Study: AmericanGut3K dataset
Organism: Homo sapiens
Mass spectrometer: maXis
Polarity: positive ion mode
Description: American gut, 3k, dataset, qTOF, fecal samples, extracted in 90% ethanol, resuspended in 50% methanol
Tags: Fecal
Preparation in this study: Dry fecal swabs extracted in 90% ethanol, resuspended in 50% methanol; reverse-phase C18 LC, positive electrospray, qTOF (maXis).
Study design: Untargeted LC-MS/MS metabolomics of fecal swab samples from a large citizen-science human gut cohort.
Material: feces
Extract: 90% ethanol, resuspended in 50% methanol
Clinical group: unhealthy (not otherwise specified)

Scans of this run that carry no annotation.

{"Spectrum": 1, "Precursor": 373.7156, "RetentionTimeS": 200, "peaks": [[89.0599, 1000], [90.0619, 68], [133.0857, 590], [134.0899, 90], [144.0769, 536], [166.0904, 614], [177.1118, 292], [188.1038, 294], [210.1168, 158], [221.1385, 101]]}

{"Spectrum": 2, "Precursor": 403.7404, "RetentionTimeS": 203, "peaks": [[89.0599, 1000], [133.0857, 840], [144.0765, 504], [166.0897, 599], [177.1119, 508], [188.1031, 558], [210.1161, 330], [232.1301, 244], [395.2273, 605], [395.7292, 240]]}

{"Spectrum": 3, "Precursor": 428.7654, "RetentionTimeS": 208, "peaks": [[80.0552, 169], [87.0450, 126], [89.0597, 889], [102.0673, 188], [124.0813, 203], [133.0857, 1000], [155.0988, 291], [177.1131, 672], [199.1265, 177], [221.1380, 160]]}

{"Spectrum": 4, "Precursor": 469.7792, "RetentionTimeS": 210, "peaks": [[89.0596, 1000], [133.0853, 635], [144.0778, 296], [166.0903, 279], [177.1122, 427], [188.1024, 303], [232.1304, 224], [254.1436, 265], [450.2752, 233], [461.2657, 529]]}

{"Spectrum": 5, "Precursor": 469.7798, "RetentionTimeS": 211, "peaks": [[89.0601, 600], [133.0855, 1000], [144.0767, 241], [166.0903, 411], [177.1116, 339], [188.1039, 298], [210.1169, 281], [221.1378, 250], [232.1295, 339], [461.2682, 474]]}

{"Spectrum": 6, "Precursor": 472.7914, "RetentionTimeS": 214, "peaks": [[87.0451, 109], [89.0599, 879], [124.0808, 216], [133.0854, 1000], [146.0920, 108], [155.0993, 315], [177.1123, 652], [199.1246, 162], [221.1393, 286], [243.1525, 107]]}

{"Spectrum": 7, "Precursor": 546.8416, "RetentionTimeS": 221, "peaks": [[89.0601, 738], [133.0855, 1000], [166.0889, 194], [177.1121, 617], [188.1041, 241], [199.1256, 164], [210.1154, 156], [221.1381, 480], [265.1655, 174], [545.2838, 231]]}

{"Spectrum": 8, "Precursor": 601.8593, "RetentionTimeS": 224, "peaks": [[89.0603, 854], [133.0854, 918], [177.1127, 464], [590.8699, 354], [591.3740, 355], [593.3464, 439], [593.8459, 395], [599.3864, 300], [599.8824, 205], [601.8611, 1000]]}

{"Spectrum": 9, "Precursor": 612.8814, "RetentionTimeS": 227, "peaks": [[89.0598, 768], [133.0867, 1000], [166.0890, 213], [177.1125, 514], [188.1027, 135], [199.1244, 161], [221.1400, 433], [254.1409, 148], [611.3245, 297], [612.8815, 233]]}

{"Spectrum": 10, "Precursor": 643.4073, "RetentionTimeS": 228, "peaks": [[89.0604, 625], [133.0851, 1000], [144.0772, 123], [177.1126, 390], [221.1402, 199], [254.1406, 160], [634.8951, 330], [635.3904, 244], [637.3682, 277], [643.4066, 586]]}

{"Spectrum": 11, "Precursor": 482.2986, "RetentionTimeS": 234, "peaks": [[80.0564, 143], [89.0601, 1000], [124.0804, 208], [133.0857, 902], [144.0765, 197], [166.0926, 143], [177.1127, 475], [188.1022, 169], [221.1389, 177], [232.1285, 142]]}

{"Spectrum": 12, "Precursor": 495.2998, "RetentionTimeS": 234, "peaks": [[89.0595, 196], [133.0872, 326], [166.0920, 127], [177.1129, 201], [188.1043, 100], [396.3265, 511], [397.3316, 157], [414.3369, 1000], [415.3378, 224], [495.2982, 220]]}

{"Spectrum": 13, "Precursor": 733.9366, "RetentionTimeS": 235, "peaks": [[89.0595, 629], [133.0856, 1000], [166.0894, 168], [177.1089, 350], [265.1657, 156], [723.4556, 185], [725.9105, 132], [731.4446, 134], [731.9555, 469], [733.9361, 642]]}

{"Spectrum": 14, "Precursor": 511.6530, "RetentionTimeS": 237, "peaks": [[87.0457, 164], [89.0601, 643], [102.0685, 270], [133.0855, 1000], [146.0942, 210], [155.0997, 318], [177.1133, 688], [199.1258, 255], [215.1283, 722], [221.1393, 270]]}

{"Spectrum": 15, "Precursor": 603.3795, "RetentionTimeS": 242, "peaks": [[89.0590, 66], [133.0855, 97], [197.1145, 59], [215.1273, 1000], [216.1311, 174], [259.1545, 126], [303.1781, 89], [567.3314, 154], [585.3469, 189], [603.3780, 247]]}

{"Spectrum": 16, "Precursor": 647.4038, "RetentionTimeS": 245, "peaks": [[89.0583, 102], [125.0951, 68], [133.0879, 130], [215.1280, 1000], [216.1321, 91], [259.1540, 187], [303.1805, 215], [611.3696, 146], [629.3701, 196], [647.4009, 279]]}

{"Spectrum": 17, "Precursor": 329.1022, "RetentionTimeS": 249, "peaks": [[268.0735, 184], [269.0786, 55], [271.0620, 74], [283.0643, 59], [285.0774, 154], [296.0664, 67], [299.0582, 292], [300.0552, 68], [314.0765, 118], [329.1036, 1000]]}

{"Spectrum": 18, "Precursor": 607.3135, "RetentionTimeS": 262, "peaks": [[89.0586, 218], [148.0755, 509], [166.0861, 1000], [273.1615, 249], [291.1703, 413], [299.1358, 271], [480.2115, 269], [481.2209, 186], [587.2881, 193], [607.3183, 604]]}

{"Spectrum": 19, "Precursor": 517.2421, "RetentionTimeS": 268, "peaks": [[185.0961, 270], [245.1216, 237], [249.1222, 178], [379.1859, 203], [397.2066, 212], [403.1864, 228], [421.2004, 307], [439.2174, 587], [457.2149, 292], [517.2343, 1000]]}

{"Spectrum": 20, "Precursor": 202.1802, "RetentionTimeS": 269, "peaks": [[95.0879, 42], [117.0038, 46], [156.1761, 102], [159.9628, 71], [174.1882, 175], [175.1814, 35], [176.9716, 40], [184.1669, 38], [188.9704, 55], [202.1829, 1000]]}

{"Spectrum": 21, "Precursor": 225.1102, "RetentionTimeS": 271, "peaks": [[109.0650, 96], [122.0684, 108], [137.1317, 85], [165.0533, 70], [203.9773, 93], [204.0477, 82], [209.1513, 79], [220.1165, 87], [220.8877, 125], [225.1104, 1000]]}

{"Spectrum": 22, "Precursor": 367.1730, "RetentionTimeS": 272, "peaks": [[87.0667, 80], [107.0868, 67], [143.0845, 84], [307.1479, 470], [307.1936, 75], [308.1602, 71], [309.1762, 106], [311.0791, 80], [365.1962, 137], [367.1757, 1000]]}

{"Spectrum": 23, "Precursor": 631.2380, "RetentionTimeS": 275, "peaks": [[155.0927, 120], [166.0842, 112], [199.0847, 138], [213.1023, 184], [258.1388, 128], [299.1443, 125], [327.1320, 125], [345.1431, 1000], [613.3668, 115], [631.2466, 322]]}

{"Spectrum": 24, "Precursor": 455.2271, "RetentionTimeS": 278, "peaks": [[111.0446, 163], [121.0676, 139], [335.1878, 203], [417.2586, 237], [434.7191, 129], [439.2784, 173], [453.1781, 166], [453.2445, 190], [453.3254, 163], [455.2294, 1000]]}

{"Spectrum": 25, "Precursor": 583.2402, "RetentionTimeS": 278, "peaks": [[102.0680, 158], [123.1228, 118], [133.0890, 183], [136.1180, 110], [144.0761, 105], [283.1711, 120], [466.2994, 108], [523.1331, 110], [523.2238, 183], [583.2365, 1000]]}

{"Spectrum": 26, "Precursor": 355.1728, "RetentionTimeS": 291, "peaks": [[107.0479, 101], [151.0666, 94], [151.1109, 108], [255.0116, 101], [280.0972, 104], [280.2195, 91], [297.1965, 108], [319.2257, 128], [353.2282, 209], [355.1732, 1000]]}

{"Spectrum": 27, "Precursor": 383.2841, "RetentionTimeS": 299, "peaks": [[127.1125, 12], [133.0861, 11], [171.1377, 1000], [172.1409, 129], [173.1466, 10], [365.2549, 99], [366.2592, 26], [381.1847, 21]]}

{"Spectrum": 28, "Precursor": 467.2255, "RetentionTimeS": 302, "peaks": [[89.0610, 30], [133.0855, 23], [147.1178, 33], [148.1194, 16], [171.1381, 1000], [172.1417, 40], [408.2052, 11], [453.3078, 175], [467.2260, 110]]}

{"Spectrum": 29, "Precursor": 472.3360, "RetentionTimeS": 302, "peaks": [[89.0602, 34], [133.0853, 41], [171.1380, 1000], [172.1413, 97], [177.1141, 20], [303.2156, 12], [453.3063, 148], [454.3090, 35], [470.3338, 113]]}

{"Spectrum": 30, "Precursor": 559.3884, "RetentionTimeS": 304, "peaks": [[89.0602, 43], [133.0857, 56], [171.1377, 1000], [172.1412, 100], [177.1122, 27], [303.2150, 18], [541.3588, 240], [542.3622, 78], [543.3634, 15], [559.3897, 165]]}

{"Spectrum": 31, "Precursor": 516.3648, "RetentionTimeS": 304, "peaks": [[89.0597, 36], [133.0856, 41], [171.1380, 1000], [172.1417, 88], [177.1131, 21], [303.2144, 15], [497.3321, 189], [498.3365, 59], [514.3587, 250]]}

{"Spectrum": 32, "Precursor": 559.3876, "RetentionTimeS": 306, "peaks": [[89.0602, 35], [133.0858, 45], [171.1379, 1000], [172.1417, 109], [177.1114, 21], [221.1387, 12], [541.3599, 165], [542.3605, 50], [559.3890, 117]]}

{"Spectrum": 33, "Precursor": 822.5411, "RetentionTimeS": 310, "peaks": [[89.0602, 100], [133.0871, 82], [171.1387, 1000], [172.1403, 111], [215.1657, 93], [355.2614, 48], [765.3816, 36], [805.4749, 45], [819.4828, 52], [822.5435, 730]]}

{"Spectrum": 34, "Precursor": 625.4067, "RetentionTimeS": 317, "peaks": [[245.9372, 39], [331.9541, 40], [393.9699, 48], [411.2504, 156], [412.2563, 41], [477.9898, 38], [540.0078, 76], [558.0143, 40], [622.0291, 1000], [623.0323, 246]]}

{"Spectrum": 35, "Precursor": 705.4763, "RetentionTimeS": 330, "peaks": [[195.1377, 75], [225.1657, 72], [337.2492, 79], [345.2069, 126], [355.2636, 194], [356.2686, 114], [357.2796, 1000], [358.2830, 291], [373.2729, 218], [375.2910, 79]]}

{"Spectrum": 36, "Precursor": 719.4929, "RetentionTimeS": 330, "peaks": [[225.1639, 54], [337.2532, 71], [339.2666, 65], [355.2638, 150], [356.2683, 60], [357.2803, 1000], [358.2852, 258], [373.2721, 170], [374.2747, 92], [410.3300, 57]]}

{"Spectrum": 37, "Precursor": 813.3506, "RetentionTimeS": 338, "peaks": [[251.1803, 155], [255.1724, 80], [311.1945, 70], [312.2040, 92], [693.3025, 170], [751.3446, 120], [753.3328, 267], [810.4047, 69], [811.3694, 453], [813.3569, 1000]]}

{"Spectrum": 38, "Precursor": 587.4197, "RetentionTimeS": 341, "peaks": [[89.0598, 54], [133.0855, 46], [177.1115, 16], [199.1691, 1000], [200.1727, 111], [331.2468, 13], [569.3893, 159], [570.3923, 48], [587.4199, 120]]}

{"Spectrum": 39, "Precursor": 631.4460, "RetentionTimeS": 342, "peaks": [[89.0596, 51], [133.0856, 47], [177.1126, 28], [199.1694, 1000], [200.1727, 111], [331.2467, 15], [613.4169, 129], [614.4147, 52], [631.4470, 156]]}

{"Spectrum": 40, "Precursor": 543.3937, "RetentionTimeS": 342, "peaks": [[89.0594, 43], [133.0860, 43], [177.1128, 22], [199.1693, 1000], [200.1728, 115], [201.1756, 13], [525.3640, 160], [526.3657, 41], [527.3707, 13], [543.3914, 72]]}

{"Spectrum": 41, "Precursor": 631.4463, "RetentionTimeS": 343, "peaks": [[89.0597, 65], [133.0850, 71], [177.1128, 27], [199.1693, 1000], [200.1725, 129], [201.1768, 16], [463.2478, 18], [613.4157, 117], [614.4203, 48], [631.4468, 147]]}

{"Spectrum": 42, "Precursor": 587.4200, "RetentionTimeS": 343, "peaks": [[89.0596, 43], [133.0859, 59], [177.1110, 16], [199.1695, 1000], [200.1723, 139], [201.1740, 12], [569.3890, 163], [570.3947, 59], [587.4177, 153]]}

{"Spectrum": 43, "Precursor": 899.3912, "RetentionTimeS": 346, "peaks": [[141.0703, 65], [145.1033, 76], [209.1287, 62], [337.2116, 126], [779.3414, 83], [820.6095, 87], [839.3746, 138], [840.3747, 140], [897.4007, 445], [899.3942, 1000]]}

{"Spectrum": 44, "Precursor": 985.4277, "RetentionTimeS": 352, "peaks": [[179.0834, 61], [363.2303, 108], [364.2346, 66], [481.2649, 68], [685.3256, 66], [745.3353, 62], [925.4019, 129], [926.4059, 63], [983.4599, 341], [985.4285, 1000]]}

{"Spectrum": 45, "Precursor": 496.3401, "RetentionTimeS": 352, "peaks": [[95.0868, 69], [98.9879, 119], [125.0013, 83], [133.0995, 126], [155.0088, 275], [157.1028, 76], [184.0728, 1000], [199.1678, 234], [229.0453, 106], [496.3434, 621]]}

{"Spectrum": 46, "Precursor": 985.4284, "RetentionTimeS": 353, "peaks": [[178.0754, 89], [313.2699, 149], [363.2325, 149], [454.2905, 271], [865.3944, 126], [925.4110, 180], [926.4138, 127], [981.4730, 131], [983.4498, 586], [985.4309, 1000]]}

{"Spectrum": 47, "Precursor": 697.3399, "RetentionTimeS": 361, "peaks": [[455.2863, 117], [515.2984, 140], [517.2845, 176], [575.3181, 150], [635.3381, 148], [637.3241, 206], [693.4490, 116], [694.4463, 140], [695.3630, 767], [697.3453, 1000]]}

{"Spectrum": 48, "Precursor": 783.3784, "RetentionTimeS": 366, "peaks": [[541.3190, 87], [543.2966, 126], [601.3320, 93], [661.3639, 120], [721.3808, 165], [722.3845, 111], [723.3569, 298], [779.3913, 91], [781.3970, 1000], [783.3825, 874]]}

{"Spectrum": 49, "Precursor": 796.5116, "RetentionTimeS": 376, "peaks": [[133.0862, 19], [227.2009, 32], [228.2029, 19], [595.3289, 24], [792.5579, 25], [793.4760, 34], [793.9788, 28], [794.4838, 18], [796.5133, 1000]]}

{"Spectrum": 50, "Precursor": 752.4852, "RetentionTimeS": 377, "peaks": [[89.0594, 14], [133.0856, 19], [177.1111, 13], [227.2002, 21], [551.3040, 28], [749.4506, 29], [749.9511, 29], [752.4854, 1000]]}

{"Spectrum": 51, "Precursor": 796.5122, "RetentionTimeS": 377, "peaks": [[89.0597, 13], [133.0860, 23], [227.1999, 34], [228.2038, 22], [595.3337, 28], [792.5588, 21], [793.4746, 17], [793.9846, 16], [794.4745, 13], [796.5118, 1000]]}

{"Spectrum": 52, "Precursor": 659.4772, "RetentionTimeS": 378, "peaks": [[89.0598, 62], [133.0858, 72], [177.1120, 30], [221.1386, 19], [227.2004, 1000], [228.2043, 166], [463.2512, 21], [641.4469, 113], [642.4504, 40], [659.4768, 164]]}

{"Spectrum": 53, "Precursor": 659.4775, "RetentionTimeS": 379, "peaks": [[89.0600, 57], [133.0857, 72], [177.1121, 25], [227.2008, 1000], [228.2039, 160], [229.2050, 16], [463.2508, 22], [641.4473, 123], [642.4512, 37], [659.4782, 172]]}

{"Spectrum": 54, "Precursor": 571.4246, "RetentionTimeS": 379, "peaks": [[89.0597, 49], [133.0861, 49], [177.1123, 29], [227.2007, 1000], [228.2043, 156], [229.2066, 19], [375.2014, 13], [553.3960, 154], [554.3984, 45], [571.4244, 94]]}

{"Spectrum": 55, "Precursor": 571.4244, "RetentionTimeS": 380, "peaks": [[89.0598, 38], [133.0860, 50], [177.1122, 29], [227.2007, 1000], [228.2042, 161], [229.2073, 16], [553.3952, 208], [554.3997, 63], [555.4019, 14], [571.4250, 124]]}

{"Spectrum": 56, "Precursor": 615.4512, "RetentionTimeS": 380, "peaks": [[89.0596, 50], [133.0858, 61], [177.1118, 27], [221.1389, 16], [227.2005, 1000], [228.2043, 169], [553.3948, 16], [597.4209, 145], [598.4243, 47], [615.4505, 141]]}

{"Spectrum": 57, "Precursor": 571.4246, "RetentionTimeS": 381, "peaks": [[89.0597, 36], [133.0860, 54], [177.1120, 28], [227.2005, 1000], [228.2036, 155], [229.2071, 17], [553.3942, 156], [554.3986, 53], [555.3984, 13], [571.4247, 93]]}

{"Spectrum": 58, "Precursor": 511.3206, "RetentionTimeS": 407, "peaks": [[89.0597, 169], [117.0908, 68], [133.0852, 166], [175.1339, 70], [177.1113, 52], [227.1973, 50], [255.2320, 892], [256.2353, 229], [509.3347, 46], [511.3194, 1000]]}

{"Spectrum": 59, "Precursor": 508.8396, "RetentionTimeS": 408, "peaks": [[89.0575, 43], [133.0872, 109], [144.0744, 41], [177.1084, 55], [227.2009, 172], [255.2319, 1000], [256.2349, 127], [500.8262, 52], [506.3631, 54], [507.2917, 196]]}

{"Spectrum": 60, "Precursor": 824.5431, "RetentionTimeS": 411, "peaks": [[255.2317, 35], [256.2355, 31], [595.3317, 24], [820.5946, 24], [821.5828, 13], [824.5433, 1000]]}
